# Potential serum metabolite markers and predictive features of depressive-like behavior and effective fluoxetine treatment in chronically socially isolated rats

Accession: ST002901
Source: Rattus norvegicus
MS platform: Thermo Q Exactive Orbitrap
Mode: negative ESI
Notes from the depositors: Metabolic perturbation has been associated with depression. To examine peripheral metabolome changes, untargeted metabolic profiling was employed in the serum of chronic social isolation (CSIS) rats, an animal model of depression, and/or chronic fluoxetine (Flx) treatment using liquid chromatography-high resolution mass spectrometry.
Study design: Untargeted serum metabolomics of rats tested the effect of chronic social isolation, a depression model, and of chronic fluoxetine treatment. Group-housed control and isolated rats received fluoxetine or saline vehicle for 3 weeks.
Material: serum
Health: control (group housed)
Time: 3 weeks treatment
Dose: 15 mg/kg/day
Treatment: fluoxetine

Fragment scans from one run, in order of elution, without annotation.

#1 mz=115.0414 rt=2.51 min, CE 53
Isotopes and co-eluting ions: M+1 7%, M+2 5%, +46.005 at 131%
vs >50%: 97.4564	88.2299	85.1960	70.9283	68.2124	60.3533	56.2388	51.8828	51.7435

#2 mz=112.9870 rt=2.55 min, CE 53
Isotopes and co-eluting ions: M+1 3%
vs >50%: 68.9958
s 20-50%: 91.9748
m 5-20%: 102.5450	76.5881	66.4044	62.8788	59.2701	58.4274	52.7620	52.3545

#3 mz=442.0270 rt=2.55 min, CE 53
vs >50%: 91.9728
s 20-50%: 386.1491	131.0552	124.0128	94.0980

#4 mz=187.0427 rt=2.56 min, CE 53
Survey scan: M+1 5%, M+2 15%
vs >50%: 187.0428	115.0223
m 5-20%: 101.9811	91.9762	53.0501

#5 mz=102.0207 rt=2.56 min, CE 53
vs >50%: 102.0211	91.9763
s 20-50%: 92.0221	91.9711

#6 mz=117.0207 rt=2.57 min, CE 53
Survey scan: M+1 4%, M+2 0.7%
vs >50%: 75.0090	72.9933
m 5-20%: 69.7223

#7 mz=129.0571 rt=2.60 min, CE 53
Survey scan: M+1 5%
vs >50%: 129.0575	110.2473	65.1360	59.4757	57.6936	56.6675

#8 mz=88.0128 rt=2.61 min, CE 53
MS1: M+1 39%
vs >50%: 79.7864	55.0856

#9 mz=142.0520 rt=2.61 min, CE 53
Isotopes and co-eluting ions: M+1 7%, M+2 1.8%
vs >50%: 142.0518
m 5-20%: 103.7751	91.9748	64.4207	57.3007	56.8518

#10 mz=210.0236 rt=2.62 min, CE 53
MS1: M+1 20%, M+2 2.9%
vs >50%: 210.0239	130.0677	79.9578
m 5-20%: 197.8545	91.9778	91.9722

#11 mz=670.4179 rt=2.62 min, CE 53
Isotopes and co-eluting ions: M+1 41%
vs >50%: 61.9883
s 20-50%: 607.4224	91.9734
m 5-20%: 468.1014	451.8013	404.2032	269.7933	140.1775	107.9851	104.8503

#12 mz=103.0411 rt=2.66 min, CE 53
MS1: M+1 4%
vs >50%: 103.0412	57.0343
s 20-50%: 59.0137
m 5-20%: 73.9153	73.0294

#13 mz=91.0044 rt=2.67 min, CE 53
vs >50%: 78.7391	62.7388

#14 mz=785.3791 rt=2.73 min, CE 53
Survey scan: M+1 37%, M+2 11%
vs >50%: 204.9820	125.0258
s 20-50%: 80.9657	79.9577
m 5-20%: 97.0300	95.8860	93.9903

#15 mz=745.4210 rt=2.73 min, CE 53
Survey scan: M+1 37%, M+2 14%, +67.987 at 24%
vs >50%: 80.9656
m 5-20%: 579.7263	165.0239	91.9757	79.9578
w <5%: 117.9859

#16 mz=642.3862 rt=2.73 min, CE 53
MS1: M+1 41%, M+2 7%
vs >50%: 61.9882
s 20-50%: 580.3920	91.9753
m 5-20%: 404.3624	345.3112	307.7227	223.8678	165.1332	132.8519	117.0511

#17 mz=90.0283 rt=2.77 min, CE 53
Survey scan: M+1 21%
vs >50%: 90.0285
w <5%: 72.0172	62.4643	54.8743	51.6578	50.8378	50.1788

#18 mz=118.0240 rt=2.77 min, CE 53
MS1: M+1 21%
vs >50%: 74.0332
s 20-50%: 91.9746	86.9404	73.0296	68.0103

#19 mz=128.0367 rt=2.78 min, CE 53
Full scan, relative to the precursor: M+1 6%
vs >50%: 128.0368
w <5%: 105.1046	82.0302	59.9318

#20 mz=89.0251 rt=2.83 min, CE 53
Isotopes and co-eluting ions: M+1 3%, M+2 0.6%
vs >50%: 89.0251
w <5%: 87.0094	71.0140

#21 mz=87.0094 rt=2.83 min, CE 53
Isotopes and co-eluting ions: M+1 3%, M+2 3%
vs >50%: 87.0094
m 5-20%: 63.1077	59.6555

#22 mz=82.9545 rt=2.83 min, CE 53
vs >50%: 82.9546
m 5-20%: 66.9592
w <5%: 50.9639

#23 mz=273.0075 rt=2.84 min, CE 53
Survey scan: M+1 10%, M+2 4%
vs >50%: 193.0511	178.0282	134.0389
s 20-50%: 195.0569	149.0620	133.0308
m 5-20%: 180.0329	136.0436	106.0436	98.9569

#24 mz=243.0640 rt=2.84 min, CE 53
vs >50%: 119.0516
s 20-50%: 163.0413
m 5-20%: 93.0354

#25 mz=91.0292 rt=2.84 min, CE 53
vs >50%: 91.0291
m 5-20%: 65.5742	64.7417	62.3000	57.8698	51.0566

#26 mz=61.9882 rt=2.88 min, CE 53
vs >50%: 61.9883

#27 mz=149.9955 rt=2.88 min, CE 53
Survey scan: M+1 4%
vs >50%: 149.9952	106.0058	97.3546	91.9758	79.7643	78.5808	74.1424	70.3423	57.6635
s 20-50%: 67.3438

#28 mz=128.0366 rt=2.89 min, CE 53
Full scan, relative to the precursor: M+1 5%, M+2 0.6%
vs >50%: 91.9752	84.9435	58.9969
s 20-50%: 67.0653

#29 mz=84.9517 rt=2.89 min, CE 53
vs >50%: 84.9517
m 5-20%: 68.9563
w <5%: 81.0184

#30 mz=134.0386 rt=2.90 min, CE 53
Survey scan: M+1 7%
vs >50%: 134.0387
s 20-50%: 54.0175	50.0769

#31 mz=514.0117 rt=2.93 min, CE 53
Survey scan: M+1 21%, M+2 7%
vs >50%: 193.0514	160.0416	134.0384
s 20-50%: 273.0073	178.0281	133.0304
m 5-20%: 149.0621	91.9769	87.9210	54.0046

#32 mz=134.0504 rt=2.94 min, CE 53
vs >50%: 134.0505
m 5-20%: 91.9768	77.1050	53.9794	52.9631
w <5%: 57.0608

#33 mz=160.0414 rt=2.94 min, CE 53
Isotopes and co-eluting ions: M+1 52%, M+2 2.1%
vs >50%: 160.0416
w <5%: 119.0052	116.0522	92.1235	92.0512	64.9427	58.0297

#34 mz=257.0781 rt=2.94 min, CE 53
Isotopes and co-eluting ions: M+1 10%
vs >50%: 128.0368
s 20-50%: 157.6284	106.8008	94.2590	86.7378	71.7726	70.1561	65.6904	62.1590	58.4503

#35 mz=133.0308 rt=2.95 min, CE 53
vs >50%: 133.0308
s 20-50%: 75.0091	72.9933	71.0139	57.0344
m 5-20%: 129.8425	69.0347	60.8935

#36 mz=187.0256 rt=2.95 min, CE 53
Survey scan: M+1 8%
vs >50%: 125.0257	115.0222
s 20-50%: 187.0270	133.0888	99.0464	50.9781

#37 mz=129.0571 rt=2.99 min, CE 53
vs >50%: 84.9436	74.0860	68.8912	61.0493

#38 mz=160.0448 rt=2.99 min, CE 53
vs >50%: 160.0415
m 5-20%: 118.0313	116.0521	58.0296
w <5%: 118.0528	99.8759	93.8767	92.0515

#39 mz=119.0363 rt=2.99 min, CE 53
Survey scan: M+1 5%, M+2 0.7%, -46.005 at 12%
vs >50%: 76.0124	75.0090	73.9966	72.9933

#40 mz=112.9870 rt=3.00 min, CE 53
vs >50%: 68.9958
m 5-20%: 91.9772	91.9723	85.5281	67.7216	58.8727

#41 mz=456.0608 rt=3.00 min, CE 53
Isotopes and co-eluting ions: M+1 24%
vs >50%: 273.0076	193.0515	178.0290	91.9766
s 20-50%: 367.9481	196.1673	181.1252	176.9744	130.1293

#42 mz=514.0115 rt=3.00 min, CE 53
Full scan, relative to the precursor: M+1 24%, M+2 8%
vs >50%: 91.9763
s 20-50%: 421.1094	274.0429	119.8764	109.1405	85.9964	63.9165	63.0529

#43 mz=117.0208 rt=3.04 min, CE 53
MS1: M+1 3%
vs >50%: 73.0297
s 20-50%: 99.9269
m 5-20%: 71.0504	55.0189

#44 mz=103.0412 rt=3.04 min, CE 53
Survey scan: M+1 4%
vs >50%: 103.0414	59.0137	57.0344
s 20-50%: 73.0297
m 5-20%: 91.9737

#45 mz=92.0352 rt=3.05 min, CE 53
vs >50%: 92.0355
s 20-50%: 70.8674
m 5-20%: 75.6107	74.4826	71.1986	68.8313	67.7735

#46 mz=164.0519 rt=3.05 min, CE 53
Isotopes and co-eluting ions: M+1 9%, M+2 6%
vs >50%: 122.8268	105.1355	91.9750	81.5365	66.0099	55.5570

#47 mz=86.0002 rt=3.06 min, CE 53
vs >50%: 86.0000
m 5-20%: 73.9697	68.7875	66.9944	63.7155	55.3040

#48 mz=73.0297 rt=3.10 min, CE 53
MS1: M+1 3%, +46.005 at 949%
vs >50%: 73.0297
m 5-20%: 55.0187
w <5%: 69.9155	61.3138	59.5164

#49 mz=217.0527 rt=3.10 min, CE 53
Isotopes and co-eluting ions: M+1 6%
vs >50%: 217.0535	115.0222
m 5-20%: 127.9058	101.0064	54.9477
w <5%: 58.8975	53.0464

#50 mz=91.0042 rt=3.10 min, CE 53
vs >50%: 80.0875	79.0808	68.9475

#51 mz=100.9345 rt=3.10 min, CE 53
vs >50%: 100.9344	96.5884	92.4199	79.3836	72.9777	60.5032

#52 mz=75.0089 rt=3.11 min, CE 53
vs >50%: 75.0090
m 5-20%: 73.5776

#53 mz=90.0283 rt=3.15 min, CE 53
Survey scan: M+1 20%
vs >50%: 90.0285
w <5%: 77.5129	72.0172	71.2157	70.2404	63.0046	57.1327

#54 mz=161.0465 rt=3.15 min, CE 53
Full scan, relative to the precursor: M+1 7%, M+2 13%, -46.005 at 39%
vs >50%: 161.0467	143.0363	142.8121	101.0254	99.0459	71.0505	59.0136
s 20-50%: 117.0570	87.0094	61.9757

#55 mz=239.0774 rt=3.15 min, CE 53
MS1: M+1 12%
vs >50%: 119.0366	73.0773
s 20-50%: 211.0652	88.9064	82.0591	79.0441

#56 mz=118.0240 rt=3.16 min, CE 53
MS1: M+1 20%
vs >50%: 100.9270	79.6749	73.0296	71.8568	65.2450	61.0609	60.7694	60.1771	56.2038	53.2497

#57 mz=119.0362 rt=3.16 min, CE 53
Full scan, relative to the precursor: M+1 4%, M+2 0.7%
vs >50%: 97.1596	86.7582	80.7429	77.0133	74.9979	73.1543	54.4872

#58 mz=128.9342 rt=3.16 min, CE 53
vs >50%: 101.8584	84.9439
s 20-50%: 50.0520

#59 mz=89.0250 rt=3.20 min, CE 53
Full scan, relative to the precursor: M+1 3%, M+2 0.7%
vs >50%: 89.0251
w <5%: 87.0093	71.0139

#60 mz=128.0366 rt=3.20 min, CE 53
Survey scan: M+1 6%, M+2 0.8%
vs >50%: 128.0368
w <5%: 84.0459	82.0302

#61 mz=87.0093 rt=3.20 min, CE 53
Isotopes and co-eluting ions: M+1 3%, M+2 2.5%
vs >50%: 87.0095
m 5-20%: 57.4765	53.9397

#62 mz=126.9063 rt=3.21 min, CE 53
vs >50%: 126.9064
w <5%: 82.9466

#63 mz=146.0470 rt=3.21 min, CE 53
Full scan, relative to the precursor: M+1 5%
vs >50%: 91.9752	77.1868	73.4446	71.6223

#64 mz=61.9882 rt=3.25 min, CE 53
vs >50%: 61.9883

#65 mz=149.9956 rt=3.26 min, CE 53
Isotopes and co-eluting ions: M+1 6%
vs >50%: 149.9949	114.2558	106.0058	56.3116

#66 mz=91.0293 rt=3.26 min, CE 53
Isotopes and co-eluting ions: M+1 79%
vs >50%: 91.0293
m 5-20%: 84.6578	78.4926	56.7961

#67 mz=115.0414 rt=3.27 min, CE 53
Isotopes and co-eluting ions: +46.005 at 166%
vs >50%: 106.6271	95.0536	91.2723	78.4465	75.4981	72.4270	62.4725

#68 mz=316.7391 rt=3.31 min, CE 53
vs >50%: 126.9064
s 20-50%: 316.7397
m 5-20%: 298.4554	207.5111	117.7653	103.9315	99.4993	56.2959	55.3548	50.5248

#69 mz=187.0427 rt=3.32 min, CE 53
vs >50%: 187.0430	115.0226
m 5-20%: 181.5493	111.3822	98.1465	98.1390	78.5585	62.1465	59.7025

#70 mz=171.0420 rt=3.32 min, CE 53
vs >50%: 100.0416
s 20-50%: 91.9770
m 5-20%: 91.9724	66.9404

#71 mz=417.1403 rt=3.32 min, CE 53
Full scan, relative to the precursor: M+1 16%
vs >50%: 297.0972	85.0235

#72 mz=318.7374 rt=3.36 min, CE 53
vs >50%: 318.7385	126.9062
s 20-50%: 116.0363	55.0275

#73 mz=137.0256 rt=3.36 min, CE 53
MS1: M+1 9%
vs >50%: 93.0354
m 5-20%: 137.0253	65.0397
w <5%: 79.9579

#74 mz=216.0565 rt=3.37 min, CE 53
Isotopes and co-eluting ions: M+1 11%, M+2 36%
vs >50%: 216.0575	114.0255
m 5-20%: 93.0358	91.9741	82.9972	62.0061

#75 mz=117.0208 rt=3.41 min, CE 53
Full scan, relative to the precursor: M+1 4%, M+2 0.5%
vs >50%: 73.0297
m 5-20%: 99.9269	55.0187
w <5%: 117.0208	71.0503

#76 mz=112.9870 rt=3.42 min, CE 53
vs >50%: 68.9958
m 5-20%: 88.2695	81.9536
w <5%: 104.3369	59.8358	57.3873	50.6255

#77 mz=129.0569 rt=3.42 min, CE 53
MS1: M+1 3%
vs >50%: 129.0571	84.9439
s 20-50%: 118.8537	104.9725	100.8892	96.0529	80.9149

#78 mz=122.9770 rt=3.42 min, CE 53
vs >50%: 79.9577
s 20-50%: 122.9772	94.9817

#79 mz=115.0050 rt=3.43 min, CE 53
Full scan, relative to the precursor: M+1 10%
vs >50%: 91.9738	79.0017	71.0141

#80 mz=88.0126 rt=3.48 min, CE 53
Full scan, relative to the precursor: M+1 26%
vs >50%: 88.0128
s 20-50%: 71.7792	56.5899

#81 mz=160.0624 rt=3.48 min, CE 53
vs >50%: 58.0297
s 20-50%: 160.0625
m 5-20%: 129.2668	118.0533	93.7007	82.3340	53.7609
w <5%: 66.4758

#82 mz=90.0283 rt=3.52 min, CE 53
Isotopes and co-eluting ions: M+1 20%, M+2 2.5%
vs >50%: 90.0285
w <5%: 88.0124	72.0172	65.0790

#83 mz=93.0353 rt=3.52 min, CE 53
vs >50%: 93.0353
m 5-20%: 65.0396

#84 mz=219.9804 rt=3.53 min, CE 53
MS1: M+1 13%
vs >50%: 94.0388
s 20-50%: 138.0292	93.0355
m 5-20%: 219.9805
w <5%: 96.0430

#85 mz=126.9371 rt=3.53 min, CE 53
vs >50%: 82.9465
s 20-50%: 91.9742
m 5-20%: 58.9382

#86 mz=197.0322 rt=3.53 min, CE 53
vs >50%: 197.0333	154.0268	139.0036	122.0007
s 20-50%: 167.1481	165.0062	91.9757

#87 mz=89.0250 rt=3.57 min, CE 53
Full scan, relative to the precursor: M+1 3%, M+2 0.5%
vs >50%: 89.0250
w <5%: 87.0093	71.0138

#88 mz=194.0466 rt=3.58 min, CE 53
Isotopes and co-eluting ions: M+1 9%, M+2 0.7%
vs >50%: 100.0050	94.0389	93.0355	74.0250
s 20-50%: 101.0084	75.0286
m 5-20%: 151.0604	133.9542	122.0861	79.9577

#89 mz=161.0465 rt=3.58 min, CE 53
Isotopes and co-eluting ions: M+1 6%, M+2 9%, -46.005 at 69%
vs >50%: 161.0467	87.0094
s 20-50%: 143.0367	131.8969	117.0573	99.0458	79.9579	58.0297

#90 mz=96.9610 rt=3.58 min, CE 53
vs >50%: 96.9612
s 20-50%: 79.9578

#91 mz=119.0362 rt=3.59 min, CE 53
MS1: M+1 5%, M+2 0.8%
vs >50%: 77.0133	74.9976	72.9932
s 20-50%: 75.0089	73.0299	69.0748	66.0359

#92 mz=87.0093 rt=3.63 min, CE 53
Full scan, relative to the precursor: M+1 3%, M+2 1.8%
vs >50%: 87.0094
m 5-20%: 78.0019	57.6204
w <5%: 56.8590

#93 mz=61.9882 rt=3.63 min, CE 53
vs >50%: 61.9884

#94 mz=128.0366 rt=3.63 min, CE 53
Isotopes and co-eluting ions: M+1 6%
vs >50%: 128.0367
m 5-20%: 113.6831	91.9758
w <5%: 117.2480	116.3564	96.9529	94.6134	50.5723

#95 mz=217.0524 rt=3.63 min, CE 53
vs >50%: 93.0355
s 20-50%: 137.0258

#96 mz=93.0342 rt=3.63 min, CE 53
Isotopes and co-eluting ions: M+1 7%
vs >50%: 93.0354
m 5-20%: 65.0396

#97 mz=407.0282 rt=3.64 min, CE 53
vs >50%: 93.0355
s 20-50%: 192.5852	120.3849	113.9062	106.8291
m 5-20%: 56.0683	55.8305

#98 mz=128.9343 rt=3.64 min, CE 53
vs >50%: 113.9971	99.0100	84.9436
s 20-50%: 83.0981	68.9982	67.0393

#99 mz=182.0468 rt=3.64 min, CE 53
vs >50%: 138.0575	108.0469
s 20-50%: 182.0474
m 5-20%: 56.0213

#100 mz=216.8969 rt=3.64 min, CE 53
vs >50%: 93.0353
s 20-50%: 137.0255
w <5%: 96.9609

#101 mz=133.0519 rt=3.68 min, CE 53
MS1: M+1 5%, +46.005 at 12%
vs >50%: 133.0520	72.9933
s 20-50%: 87.0457	71.0140

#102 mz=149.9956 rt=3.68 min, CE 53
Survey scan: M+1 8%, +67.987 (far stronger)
vs >50%: 149.9953	93.0356	91.9753
s 20-50%: 125.0037	74.1006

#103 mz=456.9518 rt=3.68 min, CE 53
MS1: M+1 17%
vs >50%: 93.0355
s 20-50%: 137.0257
m 5-20%: 456.9516	216.9833	108.0230
w <5%: 331.2020	260.0513

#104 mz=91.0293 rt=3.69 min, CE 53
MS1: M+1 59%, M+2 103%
vs >50%: 91.0292
m 5-20%: 84.8266	75.5321	67.4515	59.0616	55.3823	53.8842	53.3613

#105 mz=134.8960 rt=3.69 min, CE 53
vs >50%: 134.8961	99.9268
m 5-20%: 115.0223	112.1186

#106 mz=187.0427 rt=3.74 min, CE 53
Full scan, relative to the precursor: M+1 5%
vs >50%: 187.0428	115.0223
w <5%: 71.0140

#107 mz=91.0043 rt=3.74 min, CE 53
vs >50%: 83.5611	81.3185	66.7183	55.2903

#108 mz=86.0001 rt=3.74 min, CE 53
vs >50%: 86.0002
s 20-50%: 81.9576	73.7237
m 5-20%: 66.9590	57.2589	52.2330	50.2642

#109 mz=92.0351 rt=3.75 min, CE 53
vs >50%: 92.0353
m 5-20%: 88.0379	81.0720	53.3575

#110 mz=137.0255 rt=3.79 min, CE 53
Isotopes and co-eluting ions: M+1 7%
vs >50%: 93.0354
m 5-20%: 137.0257

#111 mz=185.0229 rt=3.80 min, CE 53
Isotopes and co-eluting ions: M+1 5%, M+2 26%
vs >50%: 91.9752
s 20-50%: 123.7260	85.5441	79.6814	74.3406	68.8953

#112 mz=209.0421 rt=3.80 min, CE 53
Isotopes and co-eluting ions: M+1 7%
vs >50%: 125.9257	102.5300	98.6696	95.0739	68.6081	65.9663

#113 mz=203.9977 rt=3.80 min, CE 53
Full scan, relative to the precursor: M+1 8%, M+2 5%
vs >50%: 124.0417
s 20-50%: 203.9976	96.0464
m 5-20%: 135.9680	106.0313	94.0308
w <5%: 90.9628	74.0648

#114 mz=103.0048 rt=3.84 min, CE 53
vs >50%: 59.0138	57.0345
s 20-50%: 73.0295

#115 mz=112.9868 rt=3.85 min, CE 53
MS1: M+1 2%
vs >50%: 68.9957
m 5-20%: 108.8664	88.7457	70.7207	60.8407	54.6001	51.0048

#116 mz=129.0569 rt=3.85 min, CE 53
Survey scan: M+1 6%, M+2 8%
vs >50%: 129.0576	103.5863	90.6606	84.9437	80.6655	80.6031	58.5033	55.8394	54.1133

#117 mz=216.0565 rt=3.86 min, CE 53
vs >50%: 216.0564	114.0258
m 5-20%: 203.6222	148.2791	125.8522	94.8343	68.2359	60.1181	58.4748	52.4581

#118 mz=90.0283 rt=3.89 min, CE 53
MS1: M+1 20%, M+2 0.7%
vs >50%: 90.0285
w <5%: 73.6500	66.1673	59.6579	54.1065
